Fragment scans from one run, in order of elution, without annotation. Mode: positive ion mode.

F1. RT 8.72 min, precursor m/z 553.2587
MZ,intensity
251.1237,4
361.2342,6
550.6313,100
551.3505,3
551.6313,53
553.2559,35

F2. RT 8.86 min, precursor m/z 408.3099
MZ,intensity
81.0196,10
94.0257,11
122.0599,6
136.0738,6
137.0860,4
150.0880,9
164.1053,12
178.1210,21
192.1365,12
206.1513,12
221.1756,7
248.1615,8
250.1776,100
251.1784,5
266.1740,27

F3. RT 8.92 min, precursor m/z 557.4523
MZ,intensity
123.0419,1
301.2119,100
302.2147,20
303.2177,1
319.2228,1

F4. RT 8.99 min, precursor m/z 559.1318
MZ,intensity
123.0408,1
158.9634,2
181.0842,2
197.0813,2
223.0653,3
224.0639,2
225.0493,1
227.0420,2
267.0005,2
281.0512,2
283.0479,1
299.0592,2
301.0578,2
301.2111,1
355.0686,2
356.0757,3
357.0672,4
358.0687,3
557.4177,2
559.1315,100

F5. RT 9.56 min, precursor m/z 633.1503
MZ,intensity
73.0479,1
149.0442,1
223.0632,4
224.0633,2
225.0599,4
227.0443,3
255.1229,1
268.9956,1
281.0594,1
283.0526,2
285.0114,3
286.0168,1
287.0054,2
299.0661,2
300.0646,2
301.0588,3
343.0155,1
355.0697,4
356.0703,6
357.0689,7
358.0671,3
359.0633,1
361.0213,2
371.0971,1
373.1010,2
374.0966,1
431.0824,2
633.1500,100

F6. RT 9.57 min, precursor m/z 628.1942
MZ,intensity
149.0449,10
207.0309,5
223.0635,45
224.0634,17
225.0437,30
226.0435,4
237.1115,6
266.9993,16
268.0008,4
281.0508,17
282.0504,5
285.0106,38
286.0099,5
297.0837,7
299.0620,33
300.0654,14
301.0580,7
341.0165,10
355.0710,100
356.0688,32
357.0693,21
359.0263,21
360.0331,4
371.0999,18
372.1020,10
373.0822,5
429.0901,10
430.0907,5

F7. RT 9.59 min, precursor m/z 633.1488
MZ,intensity
73.0496,5
123.0421,6
225.0417,4
255.1231,4
285.0141,5
300.8005,4
341.0187,4
355.0680,4
356.0677,5
357.0657,14
633.1498,100

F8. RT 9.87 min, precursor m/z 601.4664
MZ,intensity
64.9785,5
123.0395,7
124.0449,6
184.8876,7
209.0772,6
227.1316,8
242.8408,6
284.8110,5
601.4632,100

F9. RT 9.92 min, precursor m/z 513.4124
MZ,intensity
137.0550,6
161.0187,5
184.8889,9
242.8527,6
256.2584,6
265.1497,5
267.1214,7
511.2923,7
513.4129,100

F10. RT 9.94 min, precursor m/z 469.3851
MZ,intensity
80.9496,4
111.0800,4
123.0435,8
162.9088,6
171.0179,4
181.0849,6
209.0820,5
284.8120,5
466.5332,15
467.2673,5
467.5373,5
469.3875,100

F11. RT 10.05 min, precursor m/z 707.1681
MZ,intensity
149.0462,1
223.0647,4
224.0659,2
225.0604,3
281.0516,2
285.0109,2
287.0026,2
299.0642,3
300.0609,2
301.0605,3
341.0173,1
343.0103,2
355.0712,6
356.0675,5
357.0687,8
358.0693,3
359.0276,1
359.0685,1
360.0298,2
361.0253,3
371.0981,2
372.0996,1
373.0979,2
374.0984,2
430.0868,1
431.0891,4
432.0833,1
707.1678,100

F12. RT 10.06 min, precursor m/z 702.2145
MZ,intensity
73.0480,7
149.0457,11
167.0552,8
223.0642,40
224.0653,5
225.0443,18
267.0000,12
281.0512,19
282.0523,6
285.0094,28
286.0104,9
297.0807,10
299.0620,40
300.0623,13
301.0599,7
341.0211,14
342.0176,9
355.0699,100
356.0713,32
357.0677,14
359.0298,40
360.0288,11
361.0284,7
371.1002,29
372.1022,7
429.0877,19
430.0865,7
431.0865,7

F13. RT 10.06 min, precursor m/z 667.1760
MZ,intensity
73.0473,20
147.0667,14
149.0463,25
167.0547,11
207.0300,7
221.0864,32
225.0420,25
239.0946,33
267.0006,16
281.0507,24
283.2611,7
286.0128,9
299.0609,26
311.2951,28
312.2956,7
324.9890,8
341.0193,60
342.0209,26
342.9998,12
355.0702,47
356.0720,11
359.0282,100
360.0291,33
361.0287,18
419.0062,13
429.0861,26
430.0924,16
431.0900,14

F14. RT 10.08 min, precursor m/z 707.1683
MZ,intensity
123.0407,3
223.0616,3
225.0608,6
227.0266,2
253.1423,2
281.0507,3
284.8099,2
299.0626,5
300.0604,2
301.0562,4
313.1584,3
341.0218,3
342.7775,2
343.0175,4
355.0712,9
356.0718,5
357.0696,10
359.0299,3
360.0315,4
361.0252,6
373.0977,2
429.0841,2
431.0830,4
432.0909,2
705.4971,3
707.1684,100

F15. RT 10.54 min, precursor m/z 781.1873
MZ,intensity
73.0462,1
223.0651,3
224.0646,3
225.0617,2
266.9972,2
268.9954,2
281.0529,2
283.0477,2
285.0099,3
287.0107,1
299.0645,5
300.0616,2
301.0560,2
341.0175,2
342.0132,1
343.0167,1
355.0705,10
356.0731,5
357.0678,10
358.0721,2
359.0291,5
359.0685,2
360.0338,3
361.0294,4
371.1010,5
373.1006,2
431.0835,5
781.1873,100

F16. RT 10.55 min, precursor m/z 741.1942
MZ,intensity
73.0458,10
147.0658,17
149.0448,38
167.0556,20
207.0366,7
221.0866,14
225.0426,26
239.0952,22
281.0513,48
282.0540,14
283.0415,10
285.0115,10
286.0093,10
299.0630,100
300.0638,32
301.0584,9
326.9711,13
341.0176,19
342.0227,10
344.9773,24
346.9801,8
355.0674,16
359.0285,40
360.0341,16
415.0364,31
416.0381,9
429.0881,11
569.3030,9

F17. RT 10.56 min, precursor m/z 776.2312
MZ,intensity
137.0562,10
140.0654,7
149.0448,6
167.0556,14
221.0823,7
223.0623,31
225.0477,15
237.1095,6
239.0923,6
281.0522,17
285.0098,21
297.0853,15
299.0641,33
300.0632,13
301.0619,8
341.0157,15
355.0712,100
356.0703,38
357.0697,15
359.0326,21
360.0257,8
371.0996,44
372.1063,12
373.0995,12
415.0454,10
429.0881,28
430.0903,10
445.1146,8

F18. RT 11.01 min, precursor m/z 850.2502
MZ,intensity
91.0571,5
149.0477,4
223.0634,17
224.0625,4
225.0425,7
239.0936,5
266.9985,7
281.0520,16
282.0543,4
285.0103,16
297.0841,7
299.0616,26
300.0644,8
341.0199,12
355.0710,100
356.0699,30
357.0679,19
358.0699,6
359.0293,27
360.0296,5
361.0271,4
371.1007,35
372.1044,9
373.0954,6
429.0905,14
430.0860,7
431.0879,5
445.1228,8

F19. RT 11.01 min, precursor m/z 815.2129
MZ,intensity
123.0397,8
147.0670,9
149.0456,12
167.0559,11
221.0853,22
225.0479,8
239.0953,41
241.0934,8
267.0005,8
281.0493,28
282.0524,11
285.0114,17
286.0079,5
299.0602,31
300.0588,13
301.0610,11
326.9659,5
341.0193,10
355.0691,100
356.0700,36
357.0676,15
358.0650,7
359.0293,13
360.0307,8
361.0253,6
415.0375,15
416.0382,6
419.0035,6

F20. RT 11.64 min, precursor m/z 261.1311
MZ,intensity
105.0706,5
161.0926,8
189.0922,5
192.8734,7
228.8947,5
261.1296,100

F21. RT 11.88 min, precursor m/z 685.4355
MZ,intensity
685.4349,100

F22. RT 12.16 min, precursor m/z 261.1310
MZ,intensity
164.1073,8
259.1111,6
261.1316,100

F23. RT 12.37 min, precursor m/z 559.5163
MZ,intensity
123.0412,9
158.9650,3
162.9974,3
181.0815,6
183.0649,3
193.0848,4
195.1019,5
197.0777,7
209.0756,7
211.0943,4
221.1157,4
223.0928,4
235.0945,3
235.1290,6
253.1066,3
263.1292,3
266.1091,3
295.1142,3
295.1512,3
311.1538,4
333.0873,3
335.1795,3
425.2279,3
557.2841,7
557.3804,4
557.4338,8
557.4855,5
559.5169,100

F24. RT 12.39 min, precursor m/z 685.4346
MZ,intensity
123.0414,10
137.0570,7
163.0701,5
165.0520,6
177.0877,5
179.0679,4
179.1054,8
181.0846,12
195.0992,4
197.0777,5
211.0934,5
223.1270,4
226.9509,5
237.1154,4
251.1250,8
253.1048,5
255.1224,4
311.1440,6
313.1664,6
329.1582,9
367.1683,5
381.1903,7
397.1873,5
415.2833,5
683.3079,4
683.4402,12
683.6205,7
685.4358,100

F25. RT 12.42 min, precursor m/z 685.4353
MZ,intensity
123.0406,6
177.0881,4
179.1047,4
181.0835,5
191.0642,5
193.0823,4
195.1005,5
197.0779,11
209.0800,4
210.0835,4
211.0950,5
219.0591,4
219.0951,4
223.0933,7
235.1290,4
237.1083,5
251.0922,4
255.1187,5
265.1046,4
283.1154,5
291.1548,4
349.1945,4
369.1851,7
397.1395,4
683.3342,5
683.4459,5
683.6314,6
685.4330,100

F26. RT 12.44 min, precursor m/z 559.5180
MZ,intensity
104.9930,3
123.0419,7
137.0552,5
158.9634,3
181.0838,12
183.0616,3
193.0817,3
195.1035,3
197.0786,9
203.0299,3
207.1006,3
209.0743,6
221.1177,4
223.0941,3
237.1069,8
239.1210,4
251.0878,4
255.1234,5
267.1230,4
277.1414,3
283.1254,4
295.1420,4
341.1539,3
557.2870,6
557.3691,4
557.4261,5
557.4827,3
559.5156,100

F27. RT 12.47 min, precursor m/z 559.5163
MZ,intensity
101.0708,3
123.0392,7
137.0560,6
175.0363,3
179.0977,3
181.0768,3
193.0837,3
195.0966,4
197.0808,6
200.9557,3
209.0779,5
211.0911,3
223.0962,3
226.9499,3
235.1354,6
237.1055,4
239.0851,3
267.1165,3
279.1206,3
283.1154,4
291.1130,3
297.1315,3
309.1609,3
349.1627,3
389.2371,3
557.3118,4
557.4250,3
559.5179,100

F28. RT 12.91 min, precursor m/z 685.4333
MZ,intensity
80.9496,5
123.0419,7
132.9857,5
137.0577,8
138.0617,5
161.0178,4
181.0836,16
209.0782,6
216.9216,4
217.0795,4
226.9514,5
237.1119,12
253.1062,5
267.1232,6
277.1068,4
283.1129,4
295.1526,10
309.1654,7
323.1445,6
325.1647,9
339.1427,8
349.1680,6
351.1530,4
351.1780,5
382.1870,7
385.1724,6
683.4356,12
685.4346,100

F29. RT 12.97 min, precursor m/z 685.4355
MZ,intensity
123.0426,13
137.0581,7
151.1723,7
181.0815,8
193.0859,9
195.0965,9
197.0798,8
209.0788,14
223.0937,9
226.9548,10
237.1087,15
239.1259,5
253.1063,6
267.1224,11
283.1154,9
293.1429,6
295.1537,9
311.1410,6
323.1605,7
329.1561,11
341.1556,5
353.1583,8
381.1504,5
381.1887,5
683.3856,8
683.4340,13
685.4354,100

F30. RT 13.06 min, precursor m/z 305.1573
MZ,intensity
80.9466,5
167.9926,7
191.0338,5
212.2327,5
303.1420,24
303.3106,4
305.1571,100

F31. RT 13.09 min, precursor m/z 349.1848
MZ,intensity
80.9485,5
293.1320,7
347.1693,13
349.1833,100

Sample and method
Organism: Homo sapiens
MS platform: maXis
Preparation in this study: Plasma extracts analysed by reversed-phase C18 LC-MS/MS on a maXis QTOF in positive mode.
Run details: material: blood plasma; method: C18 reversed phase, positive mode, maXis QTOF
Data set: ONR - Human-Plasma - QTOF
MassIVE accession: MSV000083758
